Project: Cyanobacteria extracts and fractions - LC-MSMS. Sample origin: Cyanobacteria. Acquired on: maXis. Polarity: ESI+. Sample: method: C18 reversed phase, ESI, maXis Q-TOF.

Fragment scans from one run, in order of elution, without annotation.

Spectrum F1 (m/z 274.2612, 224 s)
70.034 6
86.067 55
88.046 6
98.959 2
99.960 6
106.058 3
107.066 3
118.972 3
130.061 8
136.950 7
170.940 2
175.123 18
176.127 2
188.952 4
194.917 2
211.972 3
228.946 4
254.235 8
255.242 3
256.248 18
272.227 3
274.261 100

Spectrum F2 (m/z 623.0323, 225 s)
289.931 6
329.949 4
331.944 10
351.951 7
353.947 4
373.956 4
393.963 17
395.960 4
413.971 12
415.967 12
455.983 18
457.979 5
475.989 19
477.986 32
540.004 87
541.006 10
558.014 28
623.031 100

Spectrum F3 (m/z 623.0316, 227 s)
287.935 3
289.932 5
290.914 3
331.944 9
333.940 4
351.952 7
353.946 3
393.964 18
413.971 11
415.966 13
455.983 16
457.980 5
475.990 17
477.985 31
478.984 4
540.004 79
541.007 9
558.015 29
623.032 100

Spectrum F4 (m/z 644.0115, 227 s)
150.066 6
171.983 17
174.003 7
182.008 24
184.005 9
189.998 45
192.001 7
196.023 40
197.109 15
198.020 7
200.020 49
202.016 8
210.040 36
214.037 100
215.041 8
216.039 7
228.051 21
325.206 7
452.100 7
524.823 7
622.032 10
644.008 51

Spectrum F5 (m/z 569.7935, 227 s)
140.084 100
150.069 58
168.081 80
169.085 11
170.077 22
186.093 10
197.107 38
215.101 30
220.117 9
223.126 9
243.096 13
251.123 23
269.134 9
295.153 12
297.167 24
334.163 19
352.179 9
417.207 29
418.216 14
436.238 23
437.241 10
467.252 10

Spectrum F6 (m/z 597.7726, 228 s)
150.069 12
308.118 7
344.134 6
393.652 3
412.660 3
437.667 3
446.679 15
447.178 7
455.684 3
491.221 3
496.209 11
496.716 4
503.252 5
505.218 100
505.719 77
506.221 29
506.724 7
507.215 4
514.224 6
514.725 4
585.231 2
597.773 37

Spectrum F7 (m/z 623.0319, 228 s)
287.935 4
289.932 6
290.915 4
291.926 4
331.944 9
351.952 7
353.945 4
393.964 20
413.971 13
415.967 11
455.982 15
457.980 5
475.989 19
477.985 32
478.983 4
540.004 84
541.006 10
558.015 28
623.032 100

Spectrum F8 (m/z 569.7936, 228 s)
140.084 100
150.069 53
168.081 96
169.085 11
170.076 16
186.094 16
187.106 11
197.108 18
215.101 40
220.117 11
223.128 9
243.098 19
251.123 27
295.152 12
297.166 16
334.167 16
417.206 47
418.212 15
435.219 14
436.239 20
451.252 13
467.753 10

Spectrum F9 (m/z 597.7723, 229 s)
150.069 14
168.082 4
308.117 6
344.136 2
358.134 2
367.136 3
393.138 3
446.676 4
447.181 7
447.676 2
455.683 4
496.214 5
496.718 6
503.248 5
505.218 100
505.720 61
506.222 24
506.722 8
514.222 3
595.219 2
597.772 30

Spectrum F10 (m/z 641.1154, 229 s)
107.058 3
150.015 7
153.975 4
155.991 6
171.986 19
174.003 7
178.012 9
189.997 50
196.025 36
197.026 5
197.109 5
207.017 5
210.041 100
211.043 16
212.036 4
214.036 63
215.038 6
228.053 49
229.055 7
297.166 4
344.064 4
414.048 4

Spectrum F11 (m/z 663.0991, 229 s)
197.110 2
211.981 8
250.035 7
345.159 2
366.045 4
389.222 3
400.056 5
402.050 3
438.105 100
439.107 23
440.102 28
441.105 6
567.103 5
569.098 3
627.121 92
628.125 25
629.119 36
630.118 6
631.120 3
663.099 24

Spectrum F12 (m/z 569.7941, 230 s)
140.084 100
141.087 15
150.069 48
168.082 77
169.084 14
170.077 34
186.095 12
197.108 36
215.101 41
220.115 13
223.131 10
243.097 15
251.126 20
295.155 13
297.163 13
308.117 11
334.169 19
352.181 9
417.209 42
418.212 12
435.218 13
436.241 20

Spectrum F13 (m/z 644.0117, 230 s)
109.073 5
116.894 6
155.990 18
171.985 23
173.112 5
175.006 6
178.012 15
189.998 60
196.025 40
209.016 6
210.041 100
211.049 9
214.036 70
215.040 7
228.054 38
230.060 6
327.226 5
414.045 5
462.849 7
602.023 18
603.023 7
644.009 52

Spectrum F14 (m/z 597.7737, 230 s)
150.070 19
168.078 4
308.120 8
393.145 3
393.652 4
446.674 6
447.181 8
455.680 3
496.216 8
503.247 11
503.751 9
505.218 100
505.721 68
506.220 19
506.722 4
507.215 4
508.732 4
514.724 4
558.024 4
595.217 7
596.204 3
597.772 32

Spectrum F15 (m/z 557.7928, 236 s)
114.065 12
142.064 18
142.100 37
150.069 100
151.072 12
167.062 13
170.076 39
170.097 62
197.110 19
215.102 33
215.119 28
243.097 18
250.103 20
253.140 13
295.153 16
298.144 13
361.690 13
391.191 48
409.203 14
412.239 17
419.222 24
425.234 13

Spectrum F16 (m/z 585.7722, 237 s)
150.069 23
151.073 3
308.116 11
309.121 3
345.142 5
359.142 3
380.147 3
393.144 3
447.685 13
448.186 6
456.690 4
457.191 3
492.211 12
492.715 6
497.220 9
497.723 5
506.226 100
506.727 57
507.229 19
507.728 4
515.230 3
585.772 37

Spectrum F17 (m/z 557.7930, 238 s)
142.063 17
142.100 40
150.069 100
151.072 11
167.062 13
170.076 49
170.097 69
197.110 22
215.103 31
215.119 24
243.097 14
250.104 21
253.140 11
295.153 14
308.117 14
308.148 15
321.144 17
391.191 49
409.202 12
412.239 15
419.223 13
455.253 12

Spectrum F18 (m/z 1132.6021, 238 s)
150.069 26
187.104 6
215.101 16
215.121 14
243.098 46
244.101 8
295.154 7
308.149 8
326.142 6
336.183 6
391.190 13
409.202 10
412.238 18
420.186 100
421.190 27
503.226 15
578.318 16
580.332 6
872.485 7
1114.590 32
1115.596 23
1116.597 9

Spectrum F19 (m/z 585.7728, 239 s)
140.084 53
150.069 35
168.081 44
170.076 8
184.034 8
187.103 7
215.102 21
243.098 9
251.124 10
308.118 12
334.166 13
417.207 24
436.238 14
447.683 9
448.184 7
497.219 9
506.226 100
506.727 51
507.226 30
507.726 12
508.225 7
585.773 27

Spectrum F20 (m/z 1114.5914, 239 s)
150.069 34
197.109 17
215.100 31
215.123 27
243.098 55
298.140 11
308.151 26
386.201 14
391.192 13
409.206 15
412.239 25
419.227 13
420.185 100
421.187 30
503.228 17
506.723 13
578.318 10
585.776 29
586.273 25
586.767 17
594.348 11
1114.582 20

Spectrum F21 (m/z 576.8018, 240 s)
70.033 14
120.055 9
140.084 100
141.086 9
150.069 69
168.081 93
169.085 10
170.076 22
186.094 12
187.103 9
215.101 42
234.133 12
243.099 18
251.124 17
334.167 18
417.207 40
418.211 13
435.223 9
436.237 23
437.241 9
465.268 9
474.261 10

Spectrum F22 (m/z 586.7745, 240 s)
70.034 11
120.056 10
140.084 100
141.087 12
150.069 24
168.081 87
169.084 11
170.076 23
184.033 24
186.093 13
215.100 36
223.127 12
243.098 19
251.125 19
334.167 23
417.208 36
418.213 12
435.220 11
436.237 24
467.252 10
506.226 13
506.727 10

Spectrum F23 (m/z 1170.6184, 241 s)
140.084 23
150.069 19
168.081 69
215.101 11
223.129 14
243.097 35
251.124 19
334.166 28
408.244 11
417.208 14
420.186 100
421.188 20
436.239 88
437.242 20
503.227 21
602.319 24
603.320 12
717.365 8
1152.607 61
1153.612 40
1154.616 18
1170.611 21

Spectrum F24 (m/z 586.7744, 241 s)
70.034 16
120.055 9
140.084 100
150.069 16
168.081 86
170.076 22
184.033 22
186.031 8
186.093 13
187.104 8
215.102 35
223.129 10
243.098 18
251.125 18
329.116 9
334.167 20
342.081 8
417.208 35
418.214 11
435.220 9
436.238 22
467.253 10

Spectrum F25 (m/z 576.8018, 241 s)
140.084 100
150.069 59
168.081 85
169.085 12
170.076 22
186.094 12
187.104 10
215.101 32
216.105 8
223.128 9
234.134 10
243.097 17
251.126 20
308.146 9
309.169 10
334.167 23
417.207 35
418.214 9
435.219 9
436.238 24
437.240 8
474.261 8

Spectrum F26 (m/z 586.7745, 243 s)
70.033 11
120.056 11
140.084 100
141.087 11
150.069 10
168.081 89
170.076 21
184.033 30
186.030 10
186.093 12
215.101 32
220.117 9
223.128 10
243.097 14
251.125 15
329.116 8
334.167 20
417.207 37
418.210 12
435.219 9
436.238 18
467.252 8

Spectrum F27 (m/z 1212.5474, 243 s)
168.082 1
436.240 2
522.200 3
522.697 2
523.199 2
523.698 1
614.754 7
615.255 5
615.755 5
616.257 2
616.754 1
619.735 2
620.240 1
624.297 1
1027.437 14
1028.444 8
1029.438 7
1030.449 3
1194.523 1
1195.533 1
1210.595 1
1212.547 100

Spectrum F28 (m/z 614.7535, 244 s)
140.084 10
168.081 7
184.033 11
227.985 3
342.081 5
344.135 3
367.140 6
417.207 4
463.658 7
464.160 4
472.664 3
513.194 8
513.692 5
514.194 4
522.198 100
522.700 64
523.199 50
523.701 22
524.200 8
527.180 3
531.201 4
614.753 31

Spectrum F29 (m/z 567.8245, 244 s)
136.088 16
140.084 100
150.069 54
168.081 96
169.085 11
181.113 30
186.093 17
186.130 13
209.111 15
251.125 15
295.154 11
334.167 61
335.169 13
352.178 17
372.730 13
415.748 13
430.260 11
436.239 14
447.256 14
451.248 10
465.280 19
559.322 13

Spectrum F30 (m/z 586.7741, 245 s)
70.033 16
140.084 100
141.087 13
150.068 21
168.081 82
170.075 13
184.032 23
186.093 14
215.101 22
220.116 8
223.129 10
243.098 13
251.123 14
334.166 19
342.078 7
417.207 26
418.210 10
436.237 19
467.251 8
544.304 9
564.817 13
565.318 13

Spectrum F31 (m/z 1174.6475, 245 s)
140.085 1
168.081 2
243.099 1
334.164 1
417.209 1
420.188 2
436.238 3
437.241 1
503.250 2
503.751 1
595.807 2
596.304 2
602.313 1
603.324 1
989.540 12
990.543 7
991.544 3
992.539 1
1153.609 1
1154.627 1
1156.627 1
1174.647 100

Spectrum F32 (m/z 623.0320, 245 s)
269.923 4
289.931 4
331.944 10
351.951 5
393.964 16
413.970 9
415.967 11
455.983 14
457.978 5
475.989 16
477.986 30
478.983 4
540.004 83
541.007 9
558.014 23
623.032 100

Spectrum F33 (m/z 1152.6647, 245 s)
140.084 22
168.081 62
209.111 12
223.127 13
251.124 12
334.166 100
335.168 19
386.200 45
387.203 10
408.244 13
436.239 79
437.241 21
519.280 37
520.282 10
632.366 50
633.369 18
681.398 10
699.408 32
700.413 17
949.544 13
1134.656 36
1135.657 25

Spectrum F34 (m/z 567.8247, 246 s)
70.033 14
136.089 17
140.084 100
150.069 54
168.081 83
181.114 28
186.094 13
186.129 15
209.112 15
251.125 13
295.153 11
334.166 61
335.170 12
352.179 16
372.728 10
415.748 12
430.259 10
436.239 16
447.255 14
465.282 20
465.787 11
559.319 13

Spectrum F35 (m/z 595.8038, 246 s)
140.084 2
150.069 8
168.081 2
274.132 6
342.166 2
444.709 3
445.211 2
494.245 3
503.249 100
503.751 61
504.252 19
504.753 5
505.247 3
506.259 3
595.804 20

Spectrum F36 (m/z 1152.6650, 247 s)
140.084 25
168.081 70
209.111 10
223.128 12
251.124 12
334.167 100
335.170 17
386.200 43
387.204 10
408.241 15
436.239 80
437.242 22
519.280 34
632.366 46
633.371 18
681.395 11
699.409 28
700.411 13
949.546 12
1134.653 33
1135.658 25
1136.655 10

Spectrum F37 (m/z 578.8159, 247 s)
70.034 11
136.088 16
140.084 100
141.087 13
150.069 62
168.081 76
181.114 20
186.094 22
186.129 11
209.111 19
251.124 16
295.153 11
334.167 53
335.171 10
352.178 18
415.751 13
430.261 14
436.240 18
447.256 10
451.252 10
465.285 23
559.322 12

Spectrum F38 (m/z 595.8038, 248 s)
140.085 2
150.070 7
168.083 3
208.076 2
274.130 6
444.707 5
445.210 3
494.245 3
494.746 2
503.249 100
503.751 58
504.250 19
504.752 5
505.247 3
595.803 16

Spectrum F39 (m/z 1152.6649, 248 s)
140.084 28
168.082 63
223.128 12
251.125 16
334.167 100
335.169 19
386.201 45
387.204 11
408.246 14
436.238 83
437.241 21
447.255 12
519.279 37
520.283 11
632.367 48
633.372 17
681.397 12
699.408 32
700.412 14
949.547 13
1134.653 40
1135.657 29

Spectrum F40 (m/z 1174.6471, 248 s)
140.080 1
150.063 1
168.081 3
334.172 1
355.185 1
420.184 1
436.238 2
437.239 1
467.240 1
503.234 1
580.331 1
595.802 2
596.298 1
596.805 1
602.321 1
603.322 1
989.544 16
990.536 6
991.541 2
1156.640 1
1157.632 1
1174.647 100

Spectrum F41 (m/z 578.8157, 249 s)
136.088 16
140.084 100
150.069 54
151.072 10
168.081 95
169.083 11
181.115 36
186.093 16
186.130 17
209.110 14
251.125 19
274.129 10
295.155 21
334.168 61
352.180 16
415.750 15
416.250 10
430.262 10
436.237 27
465.282 27
465.789 12
466.282 11

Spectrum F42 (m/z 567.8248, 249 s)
70.033 11
136.089 16
140.084 100
150.069 44
153.117 9
168.081 67
169.085 13
181.114 36
186.094 20
186.129 15
209.112 14
251.127 9
334.167 52
335.168 9
352.178 17
373.229 10
430.259 11
436.238 11
447.255 13
465.275 16
465.785 13
559.329 17

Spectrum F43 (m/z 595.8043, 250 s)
140.083 7
150.070 10
168.083 6
184.032 5
251.127 3
274.131 7
299.129 2
334.164 3
342.168 5
365.176 3
391.175 4
417.211 2
436.241 3
444.707 5
494.239 4
494.743 6
503.249 100
503.750 59
504.251 18
504.753 6
505.249 3
595.802 15

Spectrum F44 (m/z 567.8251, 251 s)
140.084 100
150.069 34
153.120 17
168.081 51
169.086 11
181.114 23
186.128 24
209.113 18
251.125 18
295.153 16
334.165 48
335.167 10
352.181 24
373.225 11
415.752 13
419.259 22
430.249 13
437.188 14
447.257 11
448.251 12
451.248 16
465.282 22

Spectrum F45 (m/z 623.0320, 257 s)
269.923 5
289.930 6
291.928 4
331.944 11
351.951 7
353.948 4
393.964 20
395.960 4
413.971 13
415.966 13
455.981 18
457.978 6
475.990 22
477.985 33
540.004 88
541.007 10
558.015 30
623.032 100

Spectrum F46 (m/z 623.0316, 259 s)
289.931 6
331.944 9
351.953 6
373.955 4
393.964 17
413.971 12
415.965 11
455.983 15
457.979 5
475.990 18
477.985 31
478.981 4
540.004 81
541.006 9
558.015 25
559.020 4
623.032 100

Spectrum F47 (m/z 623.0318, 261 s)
125.966 3
287.935 4
289.932 6
329.949 4
331.944 10
351.951 7
353.947 5
393.963 19
395.959 3
413.970 11
415.967 13
455.983 16
457.978 5
475.989 19
477.986 32
478.986 3
540.004 85
541.006 10
558.016 28
559.017 3
623.032 100

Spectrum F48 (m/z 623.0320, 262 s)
269.924 4
287.936 4
289.931 7
291.925 4
329.949 4
331.944 12
333.939 5
351.951 8
353.946 5
393.964 20
395.959 5
413.971 13
415.966 14
455.982 18
457.977 6
475.989 21
477.985 33
478.986 4
540.004 90
541.006 10
558.014 28
623.031 100

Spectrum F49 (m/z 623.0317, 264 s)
269.923 4
289.931 6
290.916 4
331.944 11
351.952 8
353.948 5
393.964 20
413.971 12
415.966 11
455.983 18
457.980 5
475.990 18
477.985 29
540.004 85
541.007 9
558.015 29
623.033 100

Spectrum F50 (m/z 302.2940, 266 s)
70.034 3
72.052 2
88.047 9
91.026 3
95.019 3
106.059 5
117.042 3
119.061 2
130.975 2
147.058 3
148.991 3
168.993 3
169.081 2
185.109 3
187.923 2
188.902 2
258.266 3
280.924 3
284.280 19
285.286 3
302.294 100

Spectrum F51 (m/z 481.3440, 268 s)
93.042 14
111.000 32
123.055 7
149.074 22
150.075 7
152.983 6
183.064 7
197.183 47
237.963 6
267.230 100
268.234 20
300.914 5
361.262 6
362.256 5
377.257 18
379.270 53
380.271 25
393.290 6
449.318 53
450.313 19
451.315 7
481.345 9

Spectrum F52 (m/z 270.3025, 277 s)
114.889 2
115.976 2
117.972 4
136.950 2
137.105 3
173.110 3
186.201 29
186.903 3
192.894 3
194.927 3
197.064 3
242.908 3
270.302 100

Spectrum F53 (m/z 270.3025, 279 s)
97.962 1
102.101 3
143.063 1
158.909 1
184.188 2
186.202 35
187.206 4
270.302 100

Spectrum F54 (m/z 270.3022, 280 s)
84.931 1
102.101 3
114.103 1
132.905 1
136.951 1
184.186 2
186.203 32
187.205 5
188.897 1
270.302 100

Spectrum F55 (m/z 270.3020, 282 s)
85.070 2
97.963 1
102.100 5
114.103 1
132.905 1
133.945 1
136.952 1
158.173 1
158.907 1
184.189 3
186.202 39
187.204 5
206.911 1
226.235 2
270.303 100

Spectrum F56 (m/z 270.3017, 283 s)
84.929 2
98.958 2
102.099 7
115.976 2
130.976 2
132.905 1
132.945 2
154.963 2
156.866 2
184.188 5
186.203 26
187.207 3
206.908 2
224.894 2
270.303 100

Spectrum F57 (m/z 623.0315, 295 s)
289.932 6
290.914 4
291.926 4
331.944 9
351.950 8
353.946 4
393.964 20
413.972 11
415.966 12
455.982 17
457.978 5
475.989 19
477.986 33
540.003 85
541.007 10
558.015 25
623.032 100

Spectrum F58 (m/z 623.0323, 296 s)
269.924 4
289.931 5
331.943 8
351.950 7
353.947 4
373.953 4
393.964 16
413.971 13
415.967 10
455.982 15
457.978 5
475.989 16
477.986 32
540.004 84
541.007 9
558.015 25
623.032 100

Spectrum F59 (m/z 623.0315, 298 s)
269.924 4
289.931 6
290.914 4
331.943 10
351.951 7
353.947 4
373.955 4
393.963 19
413.970 12
415.965 11
455.982 17
457.980 5
475.990 20
477.986 31
540.003 80
541.006 10
558.014 27
559.016 4
623.031 100

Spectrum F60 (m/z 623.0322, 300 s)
269.925 4
289.931 5
290.915 4
291.927 4
331.944 8
351.951 7
353.947 4
373.957 4
393.964 18
413.970 12
415.965 11
455.982 16
457.978 5
475.990 16
477.986 32
540.004 80
541.006 10
558.015 25
559.019 4
623.032 100

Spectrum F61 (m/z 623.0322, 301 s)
269.925 4
287.936 5
289.931 7
290.916 5
331.943 9
351.951 7
353.948 4
373.955 4
393.963 19
395.959 4
413.970 11
415.966 14
455.982 17
457.977 6
475.990 18
477.985 33
478.984 4
540.004 84
541.007 9
558.015 27
623.032 100

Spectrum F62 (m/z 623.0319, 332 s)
289.931 6
331.945 11
351.951 7
393.964 17
395.960 4
413.971 12
415.967 11
455.983 14
457.980 5
475.988 16
477.985 30
478.983 4
540.004 82
541.007 9
558.015 26
623.032 100

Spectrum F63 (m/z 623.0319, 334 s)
289.931 6
331.943 10
351.952 7
353.947 4
393.964 19
413.971 10
415.966 11
455.981 13
457.980 5
475.990 18
477.985 30
478.983 5
540.004 80
541.008 10
558.015 26
623.031 100
